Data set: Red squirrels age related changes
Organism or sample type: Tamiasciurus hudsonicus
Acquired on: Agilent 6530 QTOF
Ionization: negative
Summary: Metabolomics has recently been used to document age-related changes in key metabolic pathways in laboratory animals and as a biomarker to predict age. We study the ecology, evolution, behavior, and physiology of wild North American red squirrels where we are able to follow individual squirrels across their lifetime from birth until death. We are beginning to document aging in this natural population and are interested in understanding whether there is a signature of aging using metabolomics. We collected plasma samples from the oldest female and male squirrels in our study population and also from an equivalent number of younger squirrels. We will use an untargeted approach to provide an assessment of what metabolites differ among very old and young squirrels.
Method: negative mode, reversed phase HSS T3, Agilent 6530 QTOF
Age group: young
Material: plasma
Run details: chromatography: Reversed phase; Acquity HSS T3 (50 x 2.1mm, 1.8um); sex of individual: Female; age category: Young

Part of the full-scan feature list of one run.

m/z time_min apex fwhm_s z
844.555 25.91 1.6e3 3 -
142.929 25.91 1.6e3 28 -
804.599 25.91 1.6e3 9 -
870.633 25.91 1.2e3 7 -
776.559 25.92 5.6e3 5 1
885.596 25.93 2.2e3 5 -
138.895 25.93 1.5e3 5 -
716.563 25.93 1.3e3 7 1
886.587 25.93 1.2e3 7 -
817.642 25.94 6.4e3 5 -
807.612 25.94 1.4e3 9 1
395.388 25.94 1.3e3 5 -
627.477 25.95 3.9e3 5 1
861.579 25.97 2.0e3 6 -
173.959 25.98 3.9e3 5 -
994.597 25.98 3.0e3 17 1
861.590 25.98 2.1e3 10 -
231.931 25.99 3.1e3 24 -
833.588 25.99 3.0e3 8 -
848.595 25.99 6.1e3 15 1
916.583 25.99 2.9e3 16 1
944.571 25.99 2.3e3 15 1
207.836 25.99 2.3e3 40 -
164.923 25.99 1.7e3 5 -
197.808 25.99 1.5e3 24 -
362.946 26.00 2.9e3 23 -
984.569 26.00 1.7e3 17 1
201.888 26.01 1.2e3 22 -
348.946 26.02 1.5e3 15 -
950.611 26.02 1.3e3 7 1
173.956 26.03 4.2e3 16 -
882.624 26.03 3.8e3 7 1
203.972 26.03 2.3e3 35 -
794.564 26.03 1.7e3 6 1
352.917 26.03 1.6e3 21 1
162.839 26.03 1.2e3 38 -
872.591 26.04 1.2e3 10 1
182.900 26.04 1.6e3 37 -
184.909 26.04 1.3e3 14 -
148.930 26.04 1.2e3 11 -
102.942 26.05 2.5e3 8 -
690.581 26.06 3.6e3 11 1
786.557 26.06 3.5e3 6 1
700.609 26.06 1.6e3 13 -
348.954 26.06 1.6e3 17 -
843.656 26.07 4.2e3 6 1
207.923 26.07 2.8e3 34 1
677.492 26.07 2.1e3 7 1
911.640 26.07 1.5e3 5 -
918.580 26.08 1.4e3 7 -
850.611 26.09 3.0e3 8 -
138.894 26.09 1.7e3 16 -
846.624 26.09 1.4e3 5 -
946.611 26.09 1.2e3 7 1
184.904 26.09 1.2e3 5 -
842.628 26.10 1.4e3 10 -
917.590 26.10 1.4e3 5 -
670.600 26.12 6.1e3 6 1
754.572 26.12 5.4e3 9 1
914.598 26.12 2.8e3 6 1
828.656 26.12 2.7e3 5 1
818.628 26.13 3.3e3 5 1
164.921 26.13 1.8e3 9 -
102.942 26.14 2.6e3 5 -
778.576 26.14 4.9e3 6 1
846.595 26.14 1.5e3 3 -
348.949 26.14 1.4e3 3 -
847.587 26.16 1.2e3 4 -
102.939 26.17 3.0e3 6 -
833.608 26.18 1.2e3 13 -
663.523 26.20 5.4e3 5 1
717.440 26.21 1.3e3 5 1
716.595 26.22 1.7e3 8 1
778.359 26.22 1.2e3 7 1
792.611 26.23 2.7e3 8 1
812.570 26.24 2.7e3 9 1
704.559 26.24 2.2e3 7 1
816.609 26.24 1.3e3 13 1
846.625 26.26 5.4e3 8 1
786.523 26.26 1.7e3 6 1
303.899 26.26 1.5e3 42 -
836.591 26.26 1.2e3 8 -
796.551 26.27 3.7e3 6 1
844.650 26.27 3.3e3 6 1
884.632 26.27 3.1e3 9 -
864.538 26.27 2.1e3 4 1
854.665 26.27 1.9e3 4 1
941.615 26.28 1.7e3 6 -
686.587 26.28 1.3e3 6 1
173.959 26.29 2.9e3 11 -
940.615 26.29 2.6e3 6 1
885.604 26.29 1.9e3 4 -
861.561 26.29 1.7e3 7 -
782.562 26.29 4.2e3 5 1
289.918 26.31 2.0e3 38 -
742.574 26.31 2.0e3 6 -
268.849 26.32 1.2e3 10 -
402.855 26.33 1.1e3 16 -
138.896 26.34 2.1e3 11 -
188.902 26.34 1.3e3 26 -
